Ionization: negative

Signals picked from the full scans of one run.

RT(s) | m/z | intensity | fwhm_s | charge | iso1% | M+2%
43 | 386.936 | 3.6e2 | 4 | - | - | -
43 | 632.869 | 2.1e2 | 3 | - | - | -
43 | 745.849 | 1.5e2 | 4 | - | - | -
43 | 617.889 | 1.2e2 | 3 | - | - | -
43 | 731.867 | 9.7e1 | 3 | - | - | -
43 | 516.891 | 5.6e2 | 4 | - | - | -
43 | 500.914 | 5.6e2 | 3 | - | - | -
43 | 402.912 | 5.3e2 | 4 | 1 | 39 | 41
43 | 502.913 | 4.4e2 | 3 | - | - | -
43 | 174.954 | 3.7e2 | 6 | 1 | 7 | -
43 | 501.916 | 3.7e2 | 3 | - | - | -
43 | 518.890 | 3.2e2 | 3 | - | - | -
43 | 630.871 | 2.8e2 | 4 | - | - | -
43 | 631.871 | 1.9e2 | 4 | - | - | -
43 | 646.848 | 1.9e2 | 3 | - | - | -
43 | 388.934 | 1.8e2 | 4 | - | - | -
43 | 744.850 | 1.8e2 | 3 | - | - | -
43 | 614.897 | 1.8e2 | 3 | - | - | -
43 | 616.892 | 1.7e2 | 3 | - | - | -
43 | 387.939 | 1.7e2 | 4 | - | - | -
43 | 504.910 | 1.2e2 | 3 | - | - | -
43 | 860.829 | 1.2e2 | 3 | 1 | 60 | 53
43 | 747.840 | 1.2e2 | 3 | - | - | -
43 | 728.872 | 9.2e1 | 3 | - | - | -
43 | 115.989 | 9.2e1 | 5 | - | - | -
43 | 634.862 | 8.7e1 | 4 | - | - | -
43 | 990.783 | 8.5e1 | 2 | - | - | -
43 | 763.814 | 8.3e1 | 3 | 1 | 67 | -
43 | 859.843 | 8.2e1 | 3 | - | - | -
43 | 662.825 | 8.1e1 | 3 | - | - | -
43 | 974.807 | 7.3e1 | 3 | - | - | -
43 | 548.846 | 7.1e1 | 3 | - | - | -
44 | 272.953 | 1.1e3 | 5 | - | - | -
44 | 288.933 | 7.3e2 | 5 | - | - | -
44 | 274.956 | 3.9e2 | 4 | 1 | 24 | -
44 | 532.869 | 2.5e2 | 4 | 1 | 43 | 51
44 | 418.888 | 2.0e2 | 4 | - | - | -
44 | 760.821 | 1.7e2 | 3 | - | - | -
44 | 746.848 | 1.5e2 | 3 | - | - | -
44 | 762.830 | 1.3e2 | 3 | - | - | -
44 | 519.886 | 1.2e2 | 3 | - | - | -
44 | 130.972 | 1.1e2 | 4 | - | - | -
44 | 874.804 | 1.1e2 | 3 | - | - | -
44 | 730.873 | 9.3e1 | 3 | - | - | -
44 | 989.792 | 6.9e1 | 2 | - | - | -
44 | 114.986 | 3.6e2 | 6 | - | - | -
44 | 304.913 | 1.8e2 | 4 | - | - | -
44 | 146.958 | 6.8e1 | 3 | - | - | -
45 | 273.959 | 3.8e2 | 4 | - | - | -
45 | 116.987 | 6.6e1 | 5 | - | - | -
45 | 419.897 | 6.5e1 | 3 | - | - | -
46 | 158.974 | 9.7e2 | 6 | - | - | -
46 | 159.979 | 2.2e2 | 6 | - | - | -
46 | 160.976 | 2.0e2 | 5 | - | - | -
46 | 242.936 | 8.8e2 | 2 | - | - | -
46 | 326.898 | 7.3e2 | 2 | 1 | 19 | 32
46 | 412.859 | 2.1e2 | 2 | - | - | -
46 | 145.930 | 7.1e1 | 2 | - | - | -
47 | 380.839 | 1.0e3 | 3 | - | - | -
47 | 548.760 | 8.7e2 | 3 | - | - | -
47 | 464.799 | 8.3e2 | 3 | - | - | -
47 | 632.720 | 6.8e2 | 3 | - | - | -
47 | 716.680 | 6.4e2 | 3 | - | - | -
47 | 800.640 | 5.8e2 | 2 | - | - | -
47 | 802.642 | 4.5e2 | 2 | - | - | -
47 | 884.603 | 4.2e2 | 3 | - | - | -
47 | 634.719 | 3.7e2 | 3 | - | - | -
47 | 886.608 | 3.6e2 | 3 | - | - | -
47 | 466.798 | 3.5e2 | 3 | - | - | -
47 | 382.840 | 3.3e2 | 3 | - | - | -
47 | 970.575 | 2.8e2 | 3 | - | - | -
47 | 1222.448 | 2.4e2 | 3 | - | - | -
47 | 1220.445 | 1.7e2 | 2 | - | - | -
47 | 280.907 | 1.5e2 | 3 | - | - | -
47 | 215.043 | 1.3e2 | 2 | - | - | -
47 | 720.683 | 1.2e2 | 2 | - | - | -
47 | 364.868 | 1.2e2 | 2 | - | - | -
47 | 616.748 | 1.1e2 | 2 | - | - | -
47 | 212.919 | 4.5e2 | 3 | - | - | -
47 | 298.878 | 3.4e2 | 3 | - | - | -
47 | 112.985 | 2.0e2 | 3 | - | - | -
47 | 214.918 | 8.8e1 | 3 | - | - | -
48 | 806.601 | 9.0e2 | 2 | - | - | -
48 | 890.561 | 6.6e2 | 2 | - | - | -
48 | 722.640 | 5.7e2 | 2 | - | - | -
48 | 638.678 | 5.6e2 | 2 | - | - | -
48 | 554.718 | 5.0e2 | 3 | - | - | -
48 | 976.527 | 3.7e2 | 2 | - | - | -
48 | 640.679 | 3.4e2 | 2 | - | - | -
48 | 1060.483 | 3.0e2 | 2 | - | - | -
48 | 810.596 | 2.5e2 | 2 | - | - | -
48 | 130.958 | 2.3e2 | 3 | - | - | -
48 | 508.945 | 7.7e1 | 2 | - | - | -
48 | 128.956 | 2.9e3 | 3 | - | - | -
48 | 644.640 | 3.6e2 | 2 | - | - | -
48 | 728.601 | 3.5e2 | 2 | - | - | -
48 | 341.025 | 9.6e1 | 3 | - | - | -
48 | 129.964 | 7.8e1 | 2 | - | - | -
49 | 131.081 | 2.4e2 | 4 | - | - | -
49 | 104.032 | 8.7e2 | 2 | - | - | -
49 | 173.101 | 8.0e2 | 3 | - | - | -
50 | 145.057 | 1.5e3 | 2 | - | - | -
50 | 131.045 | 6.5e2 | 2 | - | - | -
50 | 333.057 | 2.0e2 | 6 | - | - | -
50 | 132.028 | 1.0e3 | 2 | - | - | -
50 | 127.049 | 2.9e2 | 2 | - | - | -
50 | 377.082 | 1.1e2 | 2 | - | - | -
50 | 128.035 | 1.1e2 | 4 | - | - | -
51 | 242.051 | 5.7e2 | 2 | - | - | -
51 | 504.760 | 1.2e2 | 4 | - | - | -
51 | 137.917 | 8.4e1 | 2 | - | - | -
51 | 162.937 | 1.5e3 | 2 | - | - | -
51 | 197.917 | 3.0e2 | 4 | - | - | -
51 | 195.048 | 2.0e2 | 3 | - | - | -
51 | 434.797 | 1.2e2 | 3 | - | - | -
51 | 472.753 | 6.8e1 | 3 | - | - | -
51 | 345.996 | 6.6e1 | 2 | - | - | -
52 | 107.993 | 6.2e1 | 5 | - | - | -
53 | 603.002 | 1.6e2 | 4 | - | - | -
53 | 602.995 | 1.3e2 | 4 | - | - | -
53 | 165.039 | 7.6e1 | 5 | - | - | -
54 | 649.044 | 7.9e1 | 3 | - | - | -
54 | 513.118 | 2.2e2 | 3 | - | - | -
54 | 135.028 | 6.2e1 | 3 | - | - | -
55 | 565.041 | 5.4e2 | 15 | 1 | 20 | -
55 | 368.822 | 9.5e1 | 4 | - | - | -
55 | 126.905 | 7.4e1 | 6 | - | - | -
55 | 700.977 | 5.9e1 | 5 | - | - | -
55 | 316.740 | 2.0e2 | 3 | - | - | -
55 | 232.890 | 1.8e2 | 3 | - | - | -
56 | 575.008 | 3.6e2 | 6 | - | - | -
56 | 267.073 | 1.3e2 | 4 | - | - | -
56 | 577.011 | 6.4e1 | 8 | - | - | -
56 | 194.939 | 5.9e1 | 6 | - | - | -
56 | 439.071 | 4.7e3 | 3 | - | - | -
56 | 404.096 | 2.5e3 | 3 | - | - | -
56 | 781.190 | 2.4e3 | 2 | 1 | 28 | 10
56 | 377.080 | 1.4e3 | 3 | 1 | 14 | 42
56 | 440.084 | 7.0e2 | 2 | 1 | 47 | -
56 | 1123.304 | 6.8e2 | 2 | 1 | 38 | -
56 | 405.105 | 4.5e2 | 2 | - | - | -
56 | 1503.377 | 4.2e2 | 3 | - | - | -
56 | 719.193 | 3.5e2 | 2 | - | - | -
56 | 604.164 | 3.3e2 | 2 | - | - | -
56 | 917.120 | 3.2e2 | 4 | - | - | -
56 | 261.072 | 1.1e2 | 6 | - | - | -
56 | 587.152 | 1.1e2 | 3 | - | - | -
56 | 135.919 | 7.6e1 | 4 | - | - | -
57 | 601.125 | 1.9e3 | 4 | 1 | 20 | 11
57 | 566.148 | 1.9e3 | 4 | 1 | 23 | 7
57 | 341.098 | 1.8e3 | 2 | - | - | -
57 | 422.019 | 1.6e3 | 3 | - | - | -
57 | 175.021 | 1.1e3 | 2 | - | - | -
57 | 683.218 | 1.1e3 | 2 | 1 | 30 | -
57 | 503.156 | 5.3e2 | 3 | - | - | -
57 | 517.139 | 5.0e2 | 2 | - | - | -
57 | 539.134 | 4.7e2 | 3 | - | - | -
57 | 337.075 | 4.4e2 | 3 | - | - | -
57 | 764.141 | 4.3e2 | 2 | - | - | -
57 | 584.189 | 4.1e2 | 2 | - | - | -
57 | 342.110 | 3.4e2 | 2 | - | - | -
57 | 845.271 | 3.4e2 | 2 | - | - | -
57 | 437.045 | 3.3e2 | 2 | - | - | -
57 | 209.064 | 3.2e2 | 3 | - | - | -
57 | 438.034 | 3.1e2 | 3 | - | - | -
57 | 1323.314 | 2.9e2 | 3 | 1 | 57 | -
57 | 424.023 | 2.7e2 | 3 | - | - | -
57 | 423.028 | 2.7e2 | 3 | - | - | -
57 | 179.054 | 2.6e2 | 3 | - | - | -
57 | 1004.213 | 2.2e2 | 2 | - | - | -
57 | 189.003 | 2.1e2 | 2 | - | - | -
57 | 679.184 | 2.1e2 | 3 | - | - | -
57 | 390.051 | 1.9e2 | 3 | - | - | -
57 | 780.142 | 1.3e2 | 3 | - | - | -
57 | 452.036 | 1.2e2 | 3 | - | - | -
57 | 581.146 | 1.1e2 | 2 | - | - | -
57 | 879.172 | 9.9e1 | 3 | - | - | -
57 | 176.028 | 9.6e1 | 2 | - | - | -
57 | 760.071 | 8.5e1 | 3 | - | - | -
57 | 224.064 | 7.6e1 | 3 | - | - | -
57 | 146.046 | 7.2e1 | 4 | - | - | -
57 | 819.140 | 3.8e2 | 4 | 1 | 38 | -
57 | 115.001 | 3.4e2 | 5 | - | - | -
57 | 737.065 | 1.1e2 | 5 | - | - | -
57 | 981.188 | 1.1e2 | 3 | - | - | -
57 | 306.077 | 8.5e1 | 2 | - | - | -
57 | 323.030 | 6.9e1 | 6 | - | - | -
58 | 540.045 | 2.5e2 | 3 | - | - | -
58 | 920.098 | 1.6e2 | 5 | - | - | -
58 | 557.947 | 7.3e1 | 4 | - | - | -
58 | 955.069 | 1.6e2 | 6 | - | - | -
59 | 577.978 | 7.9e1 | 4 | - | - | -
59 | 133.012 | 3.0e2 | 11 | - | - | -
59 | 710.933 | 7.1e1 | 5 | - | - | -
60 | 232.889 | 1.8e2 | 6 | - | - | -
60 | 612.947 | 8.9e1 | 5 | - | - | -
60 | 710.921 | 8.3e1 | 6 | - | - | -
61 | 566.044 | 1.1e2 | 8 | 1 | 37 | -
61 | 602.998 | 7.1e1 | 9 | - | - | -
62 | 491.990 | 6.6e1 | 7 | - | - | -
